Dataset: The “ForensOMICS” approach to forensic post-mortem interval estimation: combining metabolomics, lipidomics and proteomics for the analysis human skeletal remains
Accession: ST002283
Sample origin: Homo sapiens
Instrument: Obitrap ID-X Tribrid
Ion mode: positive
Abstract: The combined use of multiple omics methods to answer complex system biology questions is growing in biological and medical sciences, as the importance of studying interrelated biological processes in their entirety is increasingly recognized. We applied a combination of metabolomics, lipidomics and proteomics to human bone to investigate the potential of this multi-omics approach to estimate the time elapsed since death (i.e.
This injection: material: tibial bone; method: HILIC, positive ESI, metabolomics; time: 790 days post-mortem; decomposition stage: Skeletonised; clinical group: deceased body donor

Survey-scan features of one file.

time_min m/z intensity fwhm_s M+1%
2.77 199.107 2.2e5 5 -
2.77 252.158 1.1e5 3 -
2.77 227.138 9.9e4 7 -
2.77 120.080 9.1e4 4 -
2.77 398.203 8.5e4 3 -
2.78 173.091 9.1e4 5 -
2.78 167.106 9.1e4 6 -
2.78 272.100 5.8e4 2 -
2.78 149.096 5.4e4 5 -
2.78 166.086 5.1e4 5 -
2.78 414.321 4.6e4 10 -
2.78 209.128 4.2e4 7 -
2.79 625.390 1.7e5 4 -
2.79 216.133 6.6e4 5 -
2.79 324.153 4.3e4 4 -
2.80 585.398 2.2e5 5 61
2.80 170.055 1.8e5 3 -
2.80 427.388 1.4e5 4 -
2.80 235.168 1.3e5 4 -
2.80 290.206 9.0e4 4 -
2.80 622.439 8.2e4 11 -
2.80 620.435 7.7e4 4 -
2.80 405.335 5.8e4 3 -
2.80 240.133 4.4e4 8 -
2.80 200.102 3.9e4 3 -
2.81 267.131 2.6e5 4 -
2.81 379.158 1.6e5 3 -
2.81 303.202 1.6e5 3 -
2.81 357.176 1.6e5 3 -
2.81 197.091 1.4e5 6 -
2.81 264.095 1.3e5 3 -
2.81 250.179 1.3e5 4 -
2.81 242.113 1.1e5 6 -
2.81 279.131 1.0e5 5 -
2.81 473.298 9.1e4 5 84
2.81 169.097 9.1e4 4 -
2.81 458.623 7.2e4 6 131
2.81 804.488 7.0e4 8 -
2.81 171.112 6.8e4 12 -
2.81 793.062 6.7e4 8 -
2.81 812.503 6.6e4 12 111
2.81 413.239 6.1e4 8 -
2.81 302.170 5.8e4 4 -
2.81 689.908 5.7e4 4 -
2.81 285.227 5.5e4 3 -
2.81 597.749 5.4e4 22 -
2.81 416.213 5.1e4 5 -
2.81 408.368 4.6e4 2 -
2.81 480.425 4.5e4 16 -
2.81 637.112 4.4e4 3 -
2.81 402.233 4.4e4 7 -
2.81 381.213 4.3e4 5 -
2.81 646.968 4.3e4 3 -
2.81 859.101 4.2e4 6 -
2.81 111.091 3.9e4 12 -
2.82 206.138 6.9e4 4 -
2.82 866.095 4.3e4 6 -
2.83 732.961 1.4e5 6 -
2.83 242.149 1.0e5 4 -
2.83 487.974 9.7e4 5 -
2.83 116.070 9.4e4 10 -
2.83 723.461 9.4e4 4 -
2.83 718.508 8.7e4 4 -
2.83 144.080 7.9e4 3 -
2.83 264.131 5.5e4 3 -
2.84 337.190 2.3e5 4 21
2.84 217.096 1.9e5 4 -
2.84 410.170 9.5e4 4 -
2.84 923.635 6.6e4 16 -
2.84 277.115 5.9e4 6 -
2.84 624.955 5.8e4 10 -
2.84 833.636 4.8e4 69 -
2.84 685.563 4.8e4 18 -
2.84 666.466 4.5e4 3 -
2.84 215.138 4.3e4 3 -
2.84 751.969 4.1e4 5 -
2.84 254.149 4.1e4 6 -
2.84 712.422 3.9e4 4 -
2.85 257.089 1.2e5 4 -
2.85 210.123 1.1e5 6 -
2.85 235.107 1.1e5 4 -
2.85 282.142 7.6e4 5 -
2.85 158.059 3.9e4 2 -
2.86 250.115 2.0e5 5 -
2.86 284.160 1.8e5 4 -
2.86 323.168 1.7e5 4 -
2.86 507.243 1.7e5 3 -
2.86 238.079 1.6e5 3 -
2.86 184.107 1.3e5 9 -
2.86 232.155 1.0e5 2 -
2.86 488.307 8.8e4 6 -
2.86 280.126 8.5e4 3 -
2.86 502.649 8.5e4 4 -
2.86 224.100 8.3e4 6 -
2.86 733.934 5.9e4 4 -
2.86 517.324 5.4e4 6 -
2.86 612.425 5.2e4 6 -
2.86 534.386 4.9e4 8 -
2.86 296.122 4.9e4 5 -
2.86 524.707 4.9e4 17 -
2.86 167.117 4.7e4 3 -
2.86 445.789 4.6e4 5 -
2.86 755.946 4.5e4 3 -
2.86 815.074 4.4e4 12 -
2.86 795.995 4.0e4 5 -
2.87 798.999 1.3e5 5 -
2.87 301.186 6.7e4 4 -
2.87 202.118 5.1e4 5 -
2.88 198.123 6.3e4 13 -
2.88 532.333 4.9e4 2 -
2.90 199.071 1.3e5 5 -
2.90 276.154 9.8e4 3 -
2.90 114.054 8.8e4 4 -
2.90 142.049 7.0e4 5 -
2.90 183.112 6.8e4 20 -
2.90 203.102 4.3e4 4 -
2.90 171.076 4.0e4 3 -
2.91 173.460 2.3e5 5 -
2.91 399.357 1.3e5 4 -
2.91 130.086 1.3e5 4 -
2.91 621.768 1.1e5 5 -
2.91 651.119 1.0e5 3 -
2.91 565.360 1.0e5 10 -
2.91 305.156 9.3e4 4 -
2.91 773.615 8.3e4 9 -
2.91 298.185 7.5e4 12 -
2.91 546.674 7.2e4 2 -
2.91 312.154 6.5e4 7 -
2.91 924.137 6.5e4 13 -
2.91 865.593 6.4e4 9 -
2.91 614.482 6.4e4 23 -
2.91 387.223 6.1e4 3 -
2.91 697.439 5.6e4 9 -
2.91 269.053 5.6e4 3 -
2.91 408.368 5.4e4 9 -
2.91 690.994 4.7e4 7 -
2.91 295.226 4.6e4 12 -
2.91 481.261 4.5e4 5 -
2.91 208.133 4.0e4 4 -
2.93 142.086 7.2e4 9 -
2.93 139.122 6.5e4 18 -
2.93 221.107 6.0e4 2 -
2.93 110.060 4.2e4 6 -
2.94 907.560 2.6e5 7 85
2.94 300.289 2.3e5 4 24
2.94 124.039 2.1e5 4 -
2.94 236.164 1.4e5 5 -
2.94 282.278 1.3e5 4 -
2.94 328.186 9.4e4 5 -
2.94 349.183 8.8e4 11 -
2.94 327.227 7.0e4 4 -
2.94 607.762 5.9e4 12 -
2.95 155.081 2.5e5 5 -
2.95 350.168 1.3e5 3 -
2.95 929.573 1.3e5 8 95
2.95 393.209 8.9e4 8 -
2.95 206.164 7.5e4 4 -
2.95 887.606 7.2e4 5 -
2.95 568.362 6.7e4 4 -
2.95 272.159 4.9e4 3 -
2.95 187.107 4.8e4 5 -
2.95 539.717 4.3e4 12 -
2.96 343.160 1.7e5 5 -
2.96 365.143 1.6e5 5 -
2.96 286.175 1.4e5 5 -
2.96 308.121 1.3e5 4 -
2.96 324.152 9.5e4 3 -
2.96 344.192 8.1e4 3 -
2.96 302.170 6.6e4 5 -
2.96 401.214 6.0e4 3 -
2.96 388.218 5.6e4 2 -
2.96 292.126 5.0e4 14 -
2.96 348.152 4.4e4 4 -
2.96 183.076 4.2e4 6 -
2.97 286.139 2.7e5 4 -
2.97 308.157 1.3e5 5 -
2.97 160.096 1.3e5 3 -
2.97 254.113 1.1e5 7 -
2.97 227.186 7.1e4 5 -
2.97 454.229 5.5e4 2 -
2.97 126.091 4.7e4 3 -
2.97 358.207 4.6e4 5 -
2.97 326.170 4.1e4 2 -
2.97 327.165 4.0e4 2 -
2.97 239.100 6.4e4 11 -
2.97 324.115 5.6e4 8 -
2.97 116.143 4.3e4 4 -
2.99 640.402 2.8e5 8 101
2.99 655.078 1.8e5 8 35
2.99 300.154 1.3e5 6 -
2.99 655.746 1.2e5 6 -
2.99 322.136 7.0e4 5 -
2.99 399.187 5.5e4 4 -
2.99 230.113 4.1e4 3 -
3.00 244.226 2.0e5 4 -
3.00 951.587 1.1e5 5 81
3.00 335.168 1.0e5 5 -
3.00 973.600 9.0e4 4 106
3.00 472.275 7.6e4 5 -
3.00 421.169 7.2e4 4 -
3.00 199.122 6.8e4 4 -
3.00 641.537 4.8e4 7 -
3.00 373.208 4.7e4 3 -
3.00 264.131 1.1e5 4 -
3.00 313.186 9.7e4 6 -
3.00 143.081 8.9e4 4 -
3.00 384.224 8.4e4 10 -
3.01 242.149 3.0e5 4 -
3.01 197.128 2.9e5 4 -
3.01 655.412 1.9e5 6 -
3.01 214.118 1.1e5 4 -
3.01 483.291 9.2e4 2 -
3.01 304.128 6.8e4 2 -
3.01 357.224 5.5e4 3 -
3.01 996.114 4.8e4 8 100
3.02 669.753 1.6e5 5 126
3.02 952.089 1.3e5 6 -
3.02 401.242 1.1e5 3 -
3.02 684.428 8.8e4 7 166
3.02 321.153 8.7e4 4 -
3.02 406.205 7.1e4 6 -
3.02 280.089 6.4e4 5 -
3.02 217.105 5.2e4 6 -
3.02 343.137 4.7e4 5 -
3.02 540.445 4.7e4 18 -
3.02 892.539 4.6e4 8 -
3.02 261.130 3.9e4 7 -
3.03 703.573 2.5e5 6 49
3.03 323.131 7.8e4 3 -
3.03 170.092 7.8e4 4 -
3.03 146.094 7.1e4 3 -
3.03 409.169 6.3e4 3 -
3.03 253.115 5.2e4 9 -
3.03 699.104 4.9e4 9 -
3.03 339.127 4.8e4 3 -
3.04 243.169 2.1e5 5 -
3.05 471.794 2.6e5 2 -
3.05 371.326 1.7e5 5 26
3.05 156.113 1.6e5 4 -
3.05 492.815 8.2e4 4 -
3.05 398.239 7.8e4 6 -
3.07 245.149 2.0e5 7 12
3.07 355.197 9.3e4 5 -
3.07 420.221 9.3e4 5 -
3.07 340.259 8.6e4 4 -
3.07 202.179 6.3e4 4 -
3.07 612.759 4.2e4 4 -
3.08 394.206 8.3e4 4 -
3.08 449.238 7.8e4 4 -
3.08 372.224 7.8e4 10 -
3.08 332.221 6.3e4 3 -
3.08 258.144 5.7e4 6 -
3.08 301.150 5.3e4 7 -
3.08 221.106 5.0e4 3 -
3.08 242.113 5.0e4 5 -
3.08 264.095 4.8e4 5 -
3.08 395.191 4.6e4 9 -
3.09 313.150 1.4e5 5 -
3.09 710.415 1.1e5 6 -
3.09 383.240 1.0e5 4 -
3.09 367.197 1.0e5 11 -
3.09 296.123 6.9e4 8 -
3.09 399.062 4.7e4 3 -
3.09 701.558 4.6e4 7 -
3.09 714.114 4.5e4 3 -
3.09 357.212 4.4e4 8 -
3.10 112.075 7.5e4 5 -
3.10 229.117 5.9e4 6 -
3.11 211.107 2.7e5 5 -
3.11 270.144 2.7e5 5 -
3.11 300.154 2.1e5 4 -
3.11 296.159 1.4e5 5 -
3.11 427.218 1.1e5 5 -
3.11 335.131 1.1e5 5 -
3.11 265.115 1.1e5 4 -
3.11 157.097 7.6e4 6 -
3.11 136.112 7.4e4 8 -
3.11 273.084 6.8e4 4 -
3.11 228.097 4.1e4 10 -
3.12 578.336 2.6e5 5 29
3.12 399.223 2.3e5 4 -
3.12 622.362 2.1e5 5 32
3.12 421.205 1.6e5 4 -
3.12 666.389 1.6e5 5 31
3.12 335.168 1.4e5 5 -
3.12 309.152 1.4e5 6 -
3.12 329.181 1.4e5 5 -
3.12 140.070 1.2e5 5 -
3.12 321.075 1.2e5 8 -
3.12 336.152 1.1e5 10 -
3.12 401.202 9.9e4 5 -
3.12 167.081 9.8e4 4 -
3.12 529.223 9.3e4 5 -
3.12 386.239 9.0e4 6 -
3.12 149.070 9.0e4 8 -
3.12 371.240 8.5e4 3 -
3.12 268.165 8.4e4 3 -
3.12 444.280 7.5e4 3 -
3.12 457.276 6.8e4 4 -
3.12 268.127 6.8e4 6 -
3.12 754.440 6.5e4 6 -
3.12 288.191 6.4e4 2 -
3.12 127.122 6.2e4 4 -
3.12 478.228 6.0e4 2 -
3.12 367.160 5.8e4 7 -
3.12 372.075 5.8e4 5 -
3.12 269.112 5.6e4 3 -
3.12 423.184 5.5e4 5 -
3.12 178.122 5.4e4 33 -
3.12 371.192 5.4e4 6 -
3.12 180.101 5.2e4 9 -
3.12 350.168 5.1e4 5 -
3.12 272.160 5.1e4 2 -
3.12 713.779 5.0e4 6 -
3.12 230.149 5.0e4 3 -
3.12 254.149 4.7e4 7 -
3.12 199.071 4.7e4 8 -
3.12 529.087 3.9e4 5 -
3.12 373.208 3.9e4 3 -
3.12 295.138 3.9e4 5 -
3.13 273.155 7.8e4 4 -
3.13 408.251 7.8e4 7 -
3.13 464.372 6.0e4 4 -
3.13 266.112 4.8e4 4 -
3.14 192.138 1.7e5 5 -
3.14 184.107 1.4e5 5 -
3.14 452.277 1.2e5 4 -
3.14 185.091 1.1e5 5 -
3.14 419.315 8.2e4 19 -
3.14 110.060 7.7e4 6 -
3.14 405.238 7.7e4 4 -
3.14 342.176 6.8e4 3 -
3.14 201.975 5.8e4 7 -
3.14 383.228 5.7e4 5 -
3.14 339.202 4.9e4 5 -
3.14 247.176 4.6e4 2 -
3.15 115.086 2.2e5 4 -
3.15 299.171 1.9e5 4 -
3.15 173.461 1.4e5 6 -
3.15 269.124 7.9e4 4 -
3.15 142.049 7.2e4 4 -
3.15 202.118 6.7e4 4 -
3.15 158.081 6.7e4 7 -
3.15 265.128 5.4e4 4 -
3.15 865.593 5.3e4 5 -
3.15 322.078 5.1e4 5 -
3.15 359.228 5.0e4 7 -
3.15 287.097 4.5e4 5 -
3.15 269.160 4.2e4 3 -
3.16 122.096 8.6e4 5 -
3.16 350.093 7.9e4 6 -
3.16 287.170 7.8e4 7 -
3.16 213.170 6.6e4 3 -
3.16 393.311 6.3e4 4 -
3.16 222.148 5.6e4 6 -
3.16 168.065 5.2e4 5 -
3.16 108.044 3.9e4 6 -
3.17 314.170 1.9e5 8 -
3.17 324.116 1.4e5 5 -
3.17 302.134 1.4e5 5 -
3.17 430.264 1.4e5 7 -
3.17 474.290 1.3e5 5 39
3.17 100.075 1.0e5 5 -
3.17 125.107 6.8e4 5 -
3.17 113.070 6.6e4 7 -
3.17 287.111 6.4e4 4 -
3.17 250.999 4.0e4 41 -
3.18 128.070 1.4e5 6 -
3.18 240.133 9.1e4 7 -
3.18 211.143 6.8e4 5 -
3.18 239.138 5.9e4 5 -
3.18 347.192 5.6e4 4 -
3.18 130.133 5.1e4 4 -
3.18 152.106 4.2e4 4 -
3.19 127.050 8.5e4 5 -
3.19 518.315 7.3e4 8 66
3.19 496.303 7.1e4 8 53
3.20 408.368 5.3e4 30 -
3.20 690.994 4.5e4 3 -
3.22 438.234 5.6e4 10 -
3.22 540.328 5.4e4 8 64
3.22 380.190 4.9e4 8 -
3.23 270.217 1.3e5 5 -
3.23 288.154 6.8e4 12 -
3.23 328.149 5.7e4 5 -
3.23 341.180 1.6e5 6 -
3.23 385.207 1.6e5 8 -
3.23 607.093 1.6e5 7 -
3.23 756.532 1.2e5 13 -
3.23 410.170 1.2e5 6 -
3.23 227.211 9.5e4 4 -
3.23 310.137 7.0e4 18 -
3.23 280.103 6.3e4 4 -
3.23 636.444 6.0e4 17 -
3.23 663.452 5.6e4 51 -
3.23 582.369 4.8e4 9 -
3.23 892.539 4.3e4 15 -
3.23 359.191 3.9e4 7 -
3.24 564.264 1.6e5 4 19
3.24 407.189 9.6e4 7 -
